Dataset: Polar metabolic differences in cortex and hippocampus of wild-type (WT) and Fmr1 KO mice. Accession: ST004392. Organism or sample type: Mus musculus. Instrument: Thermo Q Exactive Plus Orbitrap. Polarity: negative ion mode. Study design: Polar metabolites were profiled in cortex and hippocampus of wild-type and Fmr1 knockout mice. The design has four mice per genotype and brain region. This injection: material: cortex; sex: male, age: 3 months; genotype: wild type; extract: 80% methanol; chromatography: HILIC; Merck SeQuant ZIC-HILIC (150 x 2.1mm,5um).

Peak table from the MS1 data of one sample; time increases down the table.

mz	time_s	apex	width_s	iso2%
88.036	482	1.4e5	6	-
196.054	482	1.1e5	31	-
77.015	482	9.5e4	11	-
88.035	482	8.3e4	16	-
865.299	482	6.2e4	13	-
168.042	482	6.0e4	17	-
919.206	482	5.9e4	9	-
192.990	482	5.5e4	23	-
917.981	482	5.3e4	10	-
295.072	482	4.7e4	14	-
113.060	482	3.7e4	13	-
199.133	482	3.5e4	39	-
411.166	483	4.3e4	13	-
152.995	484	2.5e5	21	-
121.040	484	1.9e5	33	-
130.050	484	1.5e5	9	-
159.065	484	1.1e5	35	-
190.017	484	6.3e4	10	-
88.030	484	5.9e4	9	-
185.117	484	5.1e4	163	-
386.035	484	4.2e4	13	-
137.060	484	4.1e4	21	-
334.324	484	3.1e4	11	-
257.176	484	3.1e4	44	-
346.091	484	1.0e5	14	-
425.036	484	1.0e5	26	-
346.270	484	6.2e4	7	-
317.112	484	5.4e4	18	-
211.001	485	2.1e5	21	-
168.035	485	1.1e5	11	-
346.263	485	9.1e4	10	-
213.016	485	6.9e4	21	-
78.955	485	6.7e4	24	-
203.075	485	6.3e4	21	-
174.040	485	5.3e4	7	-
228.999	485	5.1e4	10	-
230.019	485	5.1e4	7	-
387.152	485	3.8e4	7	-
406.023	485	1.5e5	23	-
297.108	485	5.4e4	10	-
644.269	485	3.5e4	10	-
327.086	485	3.0e4	17	-
284.089	487	1.1e5	16	-
188.020	487	8.8e4	16	-
554.212	487	6.1e4	10	-
111.019	487	5.2e4	17	-
170.041	487	5.2e4	21	-
89.020	487	4.3e4	6	-
93.016	487	3.8e4	7	-
239.067	487	3.6e4	11	-
121.051	487	3.6e4	6	-
955.258	487	3.0e4	10	-
346.021	487	9.8e4	24	-
345.849	487	7.6e4	13	-
559.248	487	5.0e4	10	-
190.035	488	1.6e5	129	-
173.081	488	1.6e5	35	-
209.989	488	8.4e4	31	-
284.117	488	6.0e4	13	-
173.117	488	3.3e4	6	-
346.261	488	6.1e4	13	-
478.129	488	6.0e4	14	-
362.102	488	4.2e4	23	-
152.043	489	2.3e5	20	-
649.304	489	6.3e4	11	-
186.019	489	5.5e4	16	-
113.023	489	3.5e4	10	-
341.150	490	7.4e4	17	-
518.235	490	4.6e4	9	-
500.112	490	4.5e4	13	-
408.012	490	3.1e4	11	-
131.058	491	1.7e5	16	-
739.266	491	6.6e4	9	-
175.115	491	4.2e4	7	-
295.228	491	3.1e4	45	-
477.126	491	2.9e5	16	-
608.195	491	2.7e5	16	7
346.084	491	1.4e5	26	-
558.065	491	1.4e5	14	-
231.098	492	2.7e5	20	-
402.165	492	2.2e5	12	-
97.027	492	1.4e5	20	-
392.202	492	1.4e5	9	-
299.088	492	6.7e4	14	-
523.271	492	6.5e4	7	-
358.416	492	4.3e4	13	-
254.016	492	4.2e4	10	-
414.171	492	4.1e4	10	-
211.986	492	3.6e4	20	-
435.174	492	3.6e4	14	-
654.341	492	7.4e4	10	-
430.148	492	4.2e4	6	-
499.108	494	2.5e5	14	-
124.987	494	1.9e5	30	-
89.036	494	1.6e5	17	-
215.115	494	9.6e4	16	-
130.057	494	9.1e4	6	-
88.044	494	8.5e4	11	-
127.075	494	5.1e4	11	-
89.020	494	4.6e4	6	-
515.082	494	3.9e4	11	-
88.036	495	2.8e5	7	-
145.054	495	2.7e5	14	-
185.081	495	8.8e4	276	-
276.131	495	7.7e4	10	-
115.039	495	7.3e4	117	-
89.045	495	5.7e4	6	-
135.044	495	4.9e4	9	-
924.243	495	4.8e4	13	-
116.034	495	4.8e4	9	-
385.147	495	4.4e4	9	-
110.024	495	4.2e4	6	-
140.071	495	4.2e4	9	-
108.019	495	4.1e4	8	-
73.568	495	4.0e4	13	-
189.131	495	3.8e4	23	-
255.077	495	3.6e4	7	-
158.081	495	3.6e4	7	-
283.101	495	3.5e4	14	-
304.079	495	9.9e4	10	-
378.105	495	9.5e4	12	-
314.088	495	4.5e4	10	-
407.202	495	3.4e4	7	-
403.169	495	3.3e4	13	-
669.341	495	3.1e4	6	-
257.078	496	2.7e5	9	-
206.030	496	2.5e5	44	-
107.035	496	2.1e5	6	-
82.028	496	1.0e5	16	-
302.056	496	9.2e4	11	-
145.042	496	8.9e4	6	-
346.116	496	6.0e4	10	-
110.035	496	5.9e4	11	-
110.999	496	4.5e4	11	-
206.163	496	3.4e4	7	-
241.012	496	3.1e4	16	-
334.053	497	6.1e4	10	-
346.097	497	4.6e4	7	-
285.073	497	3.5e4	13	-
429.171	497	3.3e4	10	-
302.100	498	2.6e5	27	-
337.090	498	2.6e5	8	-
126.010	498	2.0e5	6	-
277.059	498	1.5e5	7	-
493.053	498	1.5e5	8	-
313.113	498	1.2e5	10	-
232.065	498	1.0e5	12	-
145.004	498	9.7e4	7	-
187.108	498	9.5e4	17	-
275.089	498	8.7e4	14	-
145.078	498	8.2e4	7	-
145.071	498	7.2e4	7	-
107.024	498	4.1e4	6	-
139.050	498	3.9e4	6	-
72.992	498	3.6e4	6	-
326.188	498	3.6e4	6	-
220.178	498	3.5e4	13	-
333.059	498	3.4e4	9	-
299.117	498	3.0e4	7	-
364.092	498	7.0e4	10	-
345.995	498	5.2e4	6	-
259.057	498	4.5e4	14	-
115.075	499	2.9e5	148	-
101.071	499	2.7e5	16	-
139.983	499	2.0e5	11	-
113.054	499	1.8e5	24	-
247.039	499	1.4e5	13	-
84.044	499	1.3e5	13	-
98.023	499	1.2e5	37	-
298.024	499	1.1e5	8	-
381.110	499	1.1e5	14	-
336.106	499	7.8e4	10	-
249.055	499	7.2e4	10	-
511.161	499	6.9e4	7	-
299.100	499	6.5e4	12	-
86.023	499	6.0e4	18	-
514.108	499	5.9e4	10	-
324.087	499	4.1e4	20	-
335.046	499	3.7e4	11	-
238.128	499	3.1e4	16	-
239.140	500	7.4e4	20	-
433.113	500	3.6e4	7	-
321.083	500	3.5e4	10	-
170.045	501	2.7e5	14	-
125.034	501	1.9e5	17	-
99.044	501	1.5e5	24	-
165.018	501	1.0e5	16	-
101.060	501	8.7e4	276	-
270.077	501	8.0e4	7	-
427.114	501	7.7e4	7	-
253.050	501	7.6e4	7	-
183.040	501	7.0e4	10	-
201.113	501	6.0e4	16	-
294.029	501	5.4e4	7	-
153.091	501	5.3e4	34	-
172.957	501	5.1e4	7	-
254.034	501	4.5e4	8	-
372.054	501	6.2e4	12	-
636.176	501	5.3e4	6	-
307.067	501	4.4e4	10	-
346.091	501	4.1e4	3	-
618.069	501	3.1e4	7	-
292.059	502	2.6e5	11	-
316.035	502	2.5e5	10	-
123.990	502	1.4e5	6	-
596.086	502	1.1e5	11	-
123.901	502	4.4e4	7	-
96.008	502	4.3e4	8	-
308.024	502	3.2e4	4	-
308.032	502	3.1e4	11	-
653.141	502	9.8e4	11	28
380.092	502	4.2e4	8	-
143.107	504	2.9e5	180	-
113.023	504	8.8e4	8	-
145.118	504	8.4e4	8	-
490.151	504	8.0e4	19	-
128.047	504	6.7e4	10	-
356.976	504	5.2e4	8	-
156.066	504	4.7e4	7	-
159.102	504	4.6e4	6	-
314.019	504	4.0e4	6	-
272.046	504	3.2e4	7	-
365.135	504	2.6e5	18	-
253.002	504	2.1e5	21	-
630.122	504	1.6e5	11	17
665.069	504	5.4e4	16	-
281.045	504	5.4e4	14	-
313.072	504	3.4e4	7	-
522.088	505	3.0e5	9	5
123.996	505	1.7e5	7	-
126.030	505	1.2e5	25	-
505.107	505	1.2e5	10	15
145.069	505	1.2e5	8	-
234.991	505	1.2e5	20	-
96.976	505	1.2e5	23	-
108.011	505	9.6e4	14	-
374.054	505	7.1e4	8	-
423.095	505	6.1e4	7	-
243.062	505	5.3e4	13	-
235.170	505	5.0e4	11	-
91.039	505	4.4e4	8	-
356.031	505	3.8e4	7	-
262.226	505	3.1e4	13	-
389.052	505	3.0e4	8	-
200.056	506	3.0e5	28	-
379.069	506	2.9e5	13	-
123.992	506	2.6e5	6	-
189.003	506	2.0e5	13	-
102.018	506	1.1e5	23	-
146.024	506	9.9e4	7	-
124.025	506	9.7e4	13	-
77.968	506	7.5e4	7	-
357.027	506	6.6e4	9	-
143.070	506	6.5e4	217	-
250.020	506	4.9e4	3	-
162.957	506	4.8e4	45	-
253.056	506	3.5e4	4	-
267.196	506	3.4e4	4	-
337.078	506	3.4e4	4	-
196.028	508	1.6e5	17	-
378.073	508	1.1e5	12	-
367.052	508	9.3e4	7	-
436.024	508	5.0e4	18	-
371.083	508	4.4e4	7	-
289.003	508	4.2e4	4	-
233.191	508	3.9e4	8	-
250.145	508	3.9e4	8	-
537.008	508	3.9e4	4	-
292.046	508	3.8e4	7	-
375.038	508	2.6e5	22	-
123.996	509	2.9e5	13	-
175.049	509	2.2e5	7	-
150.022	509	1.1e5	16	-
97.149	509	8.0e4	8	-
165.018	509	8.0e4	6	-
80.955	509	7.5e4	11	-
321.130	509	5.8e4	4	-
304.980	509	4.6e4	4	-
463.018	509	4.0e4	4	-
220.147	509	3.8e4	6	-
521.034	509	8.9e4	20	-
390.049	509	6.5e4	11	-
628.059	509	4.3e4	10	-
127.005	511	2.9e5	11	-
80.964	511	2.4e5	25	-
116.071	511	2.2e5	88	-
874.097	511	2.2e5	13	-
286.978	511	1.2e5	17	-
278.002	511	8.9e4	20	-
668.057	511	8.0e4	11	-
249.009	511	5.7e4	6	-
229.028	511	4.4e4	4	-
270.216	511	4.4e4	33	-
251.026	511	9.9e4	13	-
359.020	511	8.6e4	13	-
359.024	511	5.7e4	14	-
751.078	512	1.5e5	11	-
365.036	512	9.8e4	11	-
113.034	512	8.9e4	18	-
543.061	512	4.0e4	4	-
543.042	512	1.9e5	8	13
375.003	512	1.0e5	16	-
411.984	512	6.0e4	16	-
646.049	512	4.0e4	13	-
396.019	512	3.9e4	16	-
438.023	512	3.0e4	10	-
163.999	513	1.6e5	16	-
376.032	513	9.3e4	10	-
396.006	513	8.1e4	16	-
200.024	513	7.3e4	7	-
502.050	513	6.4e4	11	-
589.093	513	6.2e4	11	-
345.064	513	4.2e4	13	-
425.055	513	4.0e4	10	-
418.027	514	5.1e4	11	-
503.043	514	3.8e4	11	-
548.045	514	3.1e4	23	-
167.996	515	2.9e5	18	-
437.020	515	1.4e5	20	-
806.136	515	1.1e5	11	-
335.095	515	8.7e4	23	-
262.087	515	6.4e4	21	-
362.050	515	5.5e4	13	-
241.181	515	5.2e4	6	-
549.062	515	5.2e4	10	-
220.146	515	4.1e4	3	-
273.042	515	4.0e4	16	-
272.008	515	3.8e4	18	-
682.119	515	1.1e5	17	18
681.121	515	8.0e4	14	-
131.034	516	1.5e5	10	-
431.107	516	9.6e4	10	-
273.000	516	9.0e4	16	-
270.992	516	5.9e4	3	-
344.059	516	4.2e4	3	-
483.106	517	1.2e5	8	-
201.021	518	2.6e5	14	-
174.023	518	1.5e5	6	-
226.102	518	1.2e5	17	-
556.107	518	1.2e5	17	-
557.104	518	8.0e4	10	-
117.007	518	7.3e4	6	-
301.967	518	4.2e4	27	-
174.027	519	2.0e5	6	-
210.088	519	1.3e5	6	-
322.022	519	1.2e5	13	-
220.147	519	5.5e4	3	-
391.033	519	8.6e4	23	-
306.254	519	5.0e4	8	-
647.160	519	3.5e4	17	-
393.048	520	5.1e4	24	-
306.249	520	4.4e4	7	-
306.136	520	3.5e4	4	-
434.091	521	8.4e4	23	-
151.012	522	2.6e5	17	-
146.064	522	2.3e5	4	-
158.126	522	1.2e5	13	-
143.070	522	7.9e4	10	-
267.197	522	4.3e4	3	-
305.904	522	6.2e4	14	-
121.040	523	3.0e5	44	-
98.024	523	1.7e5	8	-
101.060	523	1.5e5	7	-
173.081	523	1.4e5	16	-
293.043	523	1.3e5	14	-
453.074	523	1.3e5	18	-
174.088	523	1.2e5	8	-
87.044	523	1.1e5	14	-
76.519	523	1.1e5	21	-
423.031	523	6.9e4	25	-
255.082	523	5.9e4	4	-
228.064	523	5.3e4	3	-
357.063	523	4.9e4	14	-
306.058	524	2.6e5	24	-
358.059	524	1.4e5	12	-
303.033	525	1.8e5	14	-
168.042	525	1.3e5	21	-
352.078	525	6.1e4	8	-
264.109	525	5.7e4	18	-
490.095	525	4.8e4	13	-
299.056	526	2.7e5	8	-
482.122	526	1.7e5	7	-
614.158	526	1.3e5	14	-
339.063	526	1.0e5	14	-
307.114	526	9.6e4	20	-
260.089	526	5.6e4	23	-
397.130	526	3.7e4	17	-
578.089	526	3.0e4	16	-
254.078	528	2.0e5	20	-
321.037	528	1.8e5	14	-
145.987	528	1.1e5	10	-
344.033	528	5.6e4	8	-
435.085	528	4.2e4	6	-
228.099	528	7.1e4	24	-
615.159	528	3.7e4	18	-
306.116	528	3.1e4	14	-
328.059	529	1.9e5	18	-
95.961	529	9.0e4	17	-
306.021	529	7.8e4	4	-
613.161	529	7.6e4	14	-
